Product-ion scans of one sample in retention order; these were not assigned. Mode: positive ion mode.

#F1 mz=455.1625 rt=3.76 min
**Intense** 305.124
**Moderate** 306.128, 452.308
**Faint** 110.043, 156.053, 173.001, 307.132, 406.299, 453.310, 455.166

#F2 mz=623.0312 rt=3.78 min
**Intense** 540.003, 623.031
**Moderate** 331.944, 393.963, 413.972, 415.965, 455.982, 475.990, 477.986, 541.006, 558.015
**Faint** 287.933, 289.930, 290.914, 351.949, 353.946, 457.978, 478.979

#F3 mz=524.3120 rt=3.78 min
**Intense** 421.245, 480.321
**Moderate** 127.006, 145.018, 185.078, 419.231, 422.249, 478.303, 479.311, 481.325, 482.322
**Faint** 137.070, 186.084, 277.201, 281.118, 291.105, 293.196, 295.213, 309.116, 420.234, 423.244, 524.305

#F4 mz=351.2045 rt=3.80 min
**Intense** 351.204
**Moderate** 95.053, 120.054, 121.076, 127.007, 133.075, 269.089, 333.239, 349.189
**Faint** 80.023, 99.017, 181.059, 186.084, 221.092, 223.080, 247.927, 249.133, 349.143

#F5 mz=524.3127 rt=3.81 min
**Intense** 421.246, 480.321
**Moderate** 127.006, 145.019, 422.249, 481.324
**Faint** 263.107, 281.119, 291.103, 309.115, 403.234, 423.247, 437.241, 482.323, 524.313

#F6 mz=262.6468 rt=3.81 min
**Intense** 127.006, 186.085
**Moderate** 152.988, 171.001, 214.199, 230.078, 249.206
**Faint** 93.039, 95.056, 105.042, 109.073, 119.058, 124.990, 128.009, 133.075, 139.086, 147.092, 165.105, 185.079, 187.088, 223.109, 231.194

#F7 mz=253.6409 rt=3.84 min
**Intense** 127.007
**Moderate** 152.988, 171.000, 186.086, 230.078
**Faint** 81.038, 91.023, 93.039, 95.056, 109.073, 119.058, 121.074, 125.999, 128.008, 133.075, 139.086, 147.093, 172.006, 185.077, 223.108, 231.194, 249.207

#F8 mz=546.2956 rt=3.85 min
**Intense** 459.224
**Moderate** 443.228, 444.231, 460.228
**Faint** 148.991, 317.199, 445.235, 461.224, 502.303, 546.294

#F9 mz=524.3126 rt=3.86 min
**Intense** 421.246, 480.321
**Moderate** 127.006, 145.019, 185.078, 422.248, 481.324
**Faint** 146.022, 184.070, 186.084, 263.107, 277.202, 281.117, 291.104, 309.114, 403.233, 419.231, 423.247, 437.239, 478.307, 482.322, 524.312

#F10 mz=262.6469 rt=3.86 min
**Intense** 127.006, 186.086
**Moderate** 230.079
**Faint** 91.023, 93.040, 95.056, 99.992, 107.056, 109.072, 119.058, 121.076, 128.009, 129.004, 133.076, 137.072, 139.086, 147.091, 152.988, 165.106, 171.001, 185.077, 187.088

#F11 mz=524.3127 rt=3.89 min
**Intense** 421.246, 480.321
**Moderate** 127.006, 145.019, 422.249, 481.325
**Faint** 263.107, 281.119, 291.103, 309.115, 403.235, 423.247, 437.242, 482.323, 524.313

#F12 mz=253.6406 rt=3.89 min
**Intense** 127.006
**Moderate** 81.038, 91.023, 152.988, 171.001, 186.085, 230.082
**Faint** 93.039, 99.993, 105.040, 109.074, 111.030, 124.991, 128.985, 129.003, 133.076, 143.002, 151.087, 165.109, 172.006, 231.192, 249.209

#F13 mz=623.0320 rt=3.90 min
**Intense** 540.004, 623.033
**Moderate** 393.963, 455.983, 475.991, 477.986, 558.016
**Faint** 289.931, 331.943, 351.950, 413.973, 415.964, 457.980, 541.007

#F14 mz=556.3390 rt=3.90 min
**Intense** 512.347
**Moderate** 127.005, 185.078, 421.249, 422.257, 513.350
**Faint** 140.048, 145.021, 184.054, 186.082, 267.109, 281.125, 289.122, 309.105, 325.145, 453.240, 460.228, 480.335, 510.332, 514.361, 554.293, 554.386

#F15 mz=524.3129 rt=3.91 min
**Intense** 421.246, 480.321
**Moderate** 127.006, 145.019, 422.250, 481.325
**Faint** 263.107, 281.118, 282.121, 291.103, 309.115, 310.118, 403.235, 423.247, 437.242, 482.322, 524.311

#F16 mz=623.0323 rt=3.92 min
**Intense** 540.004, 623.032
**Moderate** 393.962, 413.970, 455.982, 475.988, 477.985, 558.016
**Faint** 289.933, 290.914, 331.944, 351.950, 415.970, 457.978, 541.004

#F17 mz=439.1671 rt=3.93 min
**Intense** 289.128
**Moderate** 127.007, 172.998, 290.129, 437.295
**Faint** 151.014, 185.077, 195.079, 230.078, 274.121, 291.142, 309.122, 337.197, 374.266, 375.267, 376.240, 419.292, 422.295, 436.259, 436.306, 437.255, 439.163

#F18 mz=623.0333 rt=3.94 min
**Intense** 540.004, 623.032
**Moderate** 331.943, 393.963, 413.970, 455.985, 475.990, 477.986, 558.015
**Faint** 287.934, 289.931, 351.953, 373.956, 415.966, 457.979, 478.984, 541.006

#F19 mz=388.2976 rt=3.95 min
**Intense** 97.071, 198.130, 208.115, 226.127, 244.139, 338.259, 356.270, 388.297
**Moderate** 129.101, 149.084, 186.164, 190.102, 216.143, 227.133, 228.137, 242.159, 245.141, 339.262, 357.275, 370.283, 371.289, 373.278

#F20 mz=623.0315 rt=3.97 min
**Intense** 540.005, 623.033
**Moderate** 331.945, 393.963, 413.970, 415.964, 455.982, 475.990, 477.985, 558.015
**Faint** 287.935, 289.931, 291.927, 333.940, 351.952, 353.946, 457.980, 478.984, 541.009

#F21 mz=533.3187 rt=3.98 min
**Intense** 185.077, 333.204, 480.323, 489.325
**Moderate** 127.006, 143.003, 186.084, 230.077, 296.199, 333.706, 334.207, 377.699, 421.244, 466.307, 481.324, 488.313, 489.826, 490.330, 511.320, 511.825, 531.291
**Faint** 377.199

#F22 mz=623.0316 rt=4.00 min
**Intense** 540.004, 623.032
**Moderate** 393.964, 415.966, 455.984, 475.990, 477.984, 558.015
**Faint** 289.930, 331.943, 333.939, 351.952, 413.972, 457.979, 541.008

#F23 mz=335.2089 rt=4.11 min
**Intense** 335.209
**Moderate** 127.006, 317.197, 333.164
**Faint** 95.022, 102.992, 109.074, 125.999, 139.005, 229.075, 241.103, 253.123, 263.149, 277.163, 299.183, 312.200, 318.198

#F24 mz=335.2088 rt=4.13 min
**Intense** 317.197, 335.208
**Moderate** 127.007, 185.076, 333.164
**Faint** 81.039, 83.053, 95.056, 118.991, 125.997, 128.006, 128.960, 157.042, 170.052, 186.085, 204.050, 229.066, 277.127, 278.203, 299.188, 318.204, 319.207

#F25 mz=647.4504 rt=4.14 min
**Intense** 335.209
**Moderate** 317.196, 336.211
**Faint** 186.088, 318.202, 333.164, 335.134, 337.220, 351.177, 369.183

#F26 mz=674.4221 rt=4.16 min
**Intense** 185.078
**Moderate** 186.083, 229.072, 230.079, 630.433, 631.435, 674.422
**Faint** 125.998, 127.006, 187.075, 231.081, 612.417, 632.437, 656.409

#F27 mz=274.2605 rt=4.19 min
**Intense** 274.260
**Moderate** 256.248
**Faint** 70.032, 88.044, 102.062, 106.057, 212.220, 213.225, 230.232, 257.251

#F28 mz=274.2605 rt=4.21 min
**Intense** 274.260
**Moderate** 106.057, 256.249
**Faint** 70.031, 71.053, 85.069, 88.045, 89.047, 102.062, 212.219, 230.231, 257.254

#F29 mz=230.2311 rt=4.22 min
**Intense** 230.230
**Moderate** 212.219
**Faint** 71.052, 84.929, 127.004, 136.995, 213.224

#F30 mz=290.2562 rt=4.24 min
**Intense** 242.232
**Moderate** 88.045, 243.235, 290.256
**Faint** 118.059, 122.055, 272.245

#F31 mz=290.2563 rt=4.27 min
**Intense** 242.232
**Moderate** 88.044, 243.235, 290.255
**Faint** 71.052, 93.038, 107.020, 118.059, 122.053, 145.024, 151.089, 228.218, 272.243

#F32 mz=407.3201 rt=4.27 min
**Intense** 375.292, 407.320
**Moderate** 277.179, 376.295
**Faint** 149.084, 150.090, 278.177

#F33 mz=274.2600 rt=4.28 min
**Intense** 254.232, 274.259
**Moderate** 100.046, 106.058, 255.235, 256.246, 272.245
**Faint** 86.030, 88.043, 95.057, 105.042, 118.058, 124.057, 131.062, 133.075, 191.062, 229.056, 235.153

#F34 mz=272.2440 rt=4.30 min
**Intense** 254.232
**Moderate** 88.043, 100.047, 255.236, 256.244, 272.245
**Faint** 86.028, 106.056, 137.038, 148.988, 185.078, 270.305

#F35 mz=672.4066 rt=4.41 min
**Intense** 185.077
**Moderate** 186.084, 229.071, 230.079, 576.396, 628.412, 672.406
**Faint** 127.006, 134.977, 155.091, 176.047, 228.063, 231.088, 232.082, 335.206, 357.188, 535.329, 558.383, 594.415, 611.413, 629.423, 630.423

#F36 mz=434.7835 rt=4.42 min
**Intense** 289.127
**Moderate** 127.007, 137.021, 151.015, 321.239
**Faint** 109.073, 125.068, 145.019, 149.108, 155.083, 171.080, 172.998, 249.129, 261.207, 277.199, 293.198, 295.217, 337.254, 400.248, 415.262, 416.309, 421.248

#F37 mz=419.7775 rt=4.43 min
**Intense** 127.007, 151.015
**Moderate** 107.057, 109.073, 121.074, 125.070, 128.011, 145.018, 151.086, 155.085, 161.110, 171.001, 185.077, 186.085, 230.078, 236.134, 249.128, 251.223, 277.206, 279.217, 293.119, 315.708

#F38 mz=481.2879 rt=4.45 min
**Intense** 481.288
**Faint** 95.056, 121.075, 132.075, 139.089, 140.044, 181.061, 185.077, 198.996, 255.126, 261.069, 261.139, 301.127, 313.132, 351.172, 369.189, 412.778, 421.254, 465.263, 478.386, 479.282, 479.349

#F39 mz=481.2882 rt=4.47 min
**Intense** 481.288
**Moderate** 351.171
**Faint** 176.998, 185.074, 186.077, 221.099, 250.130, 291.141, 294.159, 352.172, 357.192, 369.188, 393.351, 478.288, 479.278, 479.385

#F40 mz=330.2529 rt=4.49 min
**Intense** 81.038, 109.073, 247.070
**Moderate** 67.020, 79.021, 91.023, 93.039, 95.020, 95.055, 105.040, 107.058, 111.052, 119.058, 125.068, 131.059, 133.075, 137.071, 147.093, 155.083, 211.048, 213.063, 229.058

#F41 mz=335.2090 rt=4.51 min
**Intense** 335.209
**Moderate** 333.190
**Faint** 81.035, 105.039, 123.057, 127.008, 185.079, 194.133, 195.084, 202.085, 204.036, 235.147, 243.075, 277.132, 279.194, 296.247, 315.207, 333.155

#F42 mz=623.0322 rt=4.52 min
**Intense** 540.003, 623.032
**Moderate** 393.962, 455.980, 475.990, 477.985, 558.013
**Faint** 289.930, 331.943, 351.950, 413.970, 415.965, 457.978, 541.008

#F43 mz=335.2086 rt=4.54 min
**Intense** 335.209
**Moderate** 333.189
**Faint** 95.055, 105.041, 123.091, 125.999, 127.007, 135.090, 143.056, 147.057, 148.983, 165.065, 179.114, 213.095, 223.083, 233.137

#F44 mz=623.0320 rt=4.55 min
**Intense** 540.004, 623.032
**Moderate** 393.965, 437.188, 455.983, 475.989, 477.987, 541.007, 558.016
**Faint** 289.930, 331.944, 351.950, 413.970, 415.967, 438.191, 457.978

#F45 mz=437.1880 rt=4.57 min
**Intense** 437.189
**Moderate** 435.353
**Faint** 81.037, 105.040, 109.074, 121.074, 123.029, 124.016, 127.008, 145.019, 155.084, 171.006, 186.086, 231.074, 262.088, 303.102, 333.162, 347.268, 351.172, 369.188, 371.203, 422.281

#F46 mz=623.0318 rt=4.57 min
**Intense** 540.003, 623.031
**Moderate** 393.964, 455.984, 475.989, 477.985, 558.016
**Faint** 331.944, 335.211, 351.950, 353.945, 413.970, 415.968, 457.978, 541.007

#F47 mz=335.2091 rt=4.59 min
**Intense** 335.209
**Moderate** 333.189
**Faint** 91.024, 95.057, 121.041, 123.088, 127.008, 155.060, 195.078, 211.049, 229.055, 231.073, 232.082, 241.062, 247.070, 248.070, 249.076, 277.201, 278.158, 294.229, 319.217

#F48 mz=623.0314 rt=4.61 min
**Intense** 540.004, 623.032
**Moderate** 393.965, 415.966, 455.981, 475.989, 477.984, 558.016
**Faint** 289.928, 331.943, 337.228, 351.951, 413.971, 541.009

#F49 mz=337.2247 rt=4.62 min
**Intense** 337.225
**Moderate** 335.209
**Faint** 95.054, 121.072, 125.998, 127.006, 175.050, 179.084, 186.084, 245.134, 319.210

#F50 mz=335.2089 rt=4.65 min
**Intense** 335.209
**Faint** 109.073, 116.959, 127.007, 137.032, 147.097, 157.076, 185.078, 186.083, 223.113, 230.057, 247.067, 249.124, 263.144, 277.129, 296.246, 319.212

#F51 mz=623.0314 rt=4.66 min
**Intense** 540.003, 623.032
**Moderate** 393.963, 413.971, 455.981, 475.990, 477.984, 558.014
**Faint** 289.930, 331.943, 351.951, 353.947, 415.966, 478.978, 541.003, 620.290

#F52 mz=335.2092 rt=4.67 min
**Intense** 335.209
**Moderate** 333.193
**Faint** 81.037, 105.044, 123.055, 135.054, 136.909, 145.029, 147.091, 149.072, 174.078, 195.078, 231.078, 294.231, 319.218

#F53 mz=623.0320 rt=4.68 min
**Intense** 540.005, 623.032
**Moderate** 393.964, 415.966, 455.983, 475.990, 477.985, 558.014
**Faint** 289.931, 331.943, 333.941, 351.947, 353.947, 373.955, 413.969, 457.980, 541.004, 620.289

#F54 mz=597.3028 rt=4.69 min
**Intense** 337.264
**Moderate** 154.987, 338.265
**Faint** 83.053, 107.057, 108.999, 111.052, 119.057, 127.005, 133.076, 147.092, 173.000, 185.076, 261.022, 263.223, 264.231, 317.054, 319.254, 333.208, 335.060, 339.269, 349.220

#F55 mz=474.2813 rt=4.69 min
**Intense** 302.163
**Moderate** 130.039, 176.049, 185.079, 256.158, 303.168
**Faint** 79.021, 95.056, 123.088, 131.024, 131.055, 137.067, 165.140, 177.054, 238.144, 275.169, 316.151, 351.178, 357.183, 369.181, 422.298, 431.210

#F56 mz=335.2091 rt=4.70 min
**Intense** 335.209
**Moderate** 137.034, 319.215, 333.191
**Faint** 84.928, 107.056, 119.059, 122.046, 125.996, 127.006, 135.054, 161.070, 161.875, 195.084, 202.087, 208.970, 281.160

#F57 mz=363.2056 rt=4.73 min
**Intense** 363.205
**Moderate** 313.167, 331.177
**Faint** 111.014, 163.092, 176.991, 281.102, 337.192

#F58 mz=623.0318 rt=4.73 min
**Intense** 540.003, 623.031
**Moderate** 393.964, 413.970, 415.965, 455.982, 475.990, 477.986, 558.014
**Faint** 289.930, 331.945, 351.950, 457.978, 541.003

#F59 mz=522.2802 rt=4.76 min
**Intense** 337.264
**Moderate** 88.008, 98.955, 154.988, 172.999, 263.221, 338.267, 350.258
**Faint** 81.038, 93.039, 95.055, 105.041, 106.021, 107.056, 109.073, 121.074, 123.091, 133.077, 135.092, 163.125, 245.210, 351.262

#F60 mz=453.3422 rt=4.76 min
**Intense** 453.342
**Moderate** 355.230
**Faint** 187.103, 188.109, 212.113, 213.119, 226.129, 227.137, 228.143, 283.203, 297.217, 356.234

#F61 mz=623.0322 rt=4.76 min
**Intense** 540.003, 623.032
**Moderate** 393.963, 413.969, 455.984, 475.988, 477.985, 558.016
**Faint** 269.923, 289.927, 329.946, 331.942, 351.952, 415.968, 457.978, 478.982, 541.008

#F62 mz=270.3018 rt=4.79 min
**Intense** 270.301
**Moderate** 186.202
**Faint** 100.080, 102.097, 127.004, 130.974, 149.073, 158.073, 184.184, 187.207, 226.234

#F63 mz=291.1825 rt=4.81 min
**Intense** 107.021
**Moderate** 91.024, 93.038, 95.019, 117.039, 121.037, 125.068, 175.090, 177.107, 245.175
**Faint** 81.003, 81.038, 105.040, 133.040, 133.075, 139.051, 143.061, 147.055, 203.085, 242.230, 246.177, 291.184

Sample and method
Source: Armillaria solidipes
MS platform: impact HD
Run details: setting: wild collected, mushroom festival, rural; material: mushroom fruiting body tissue; extract: methanol
Dataset: Mount Pisgah Mushrooms 2019 Samples
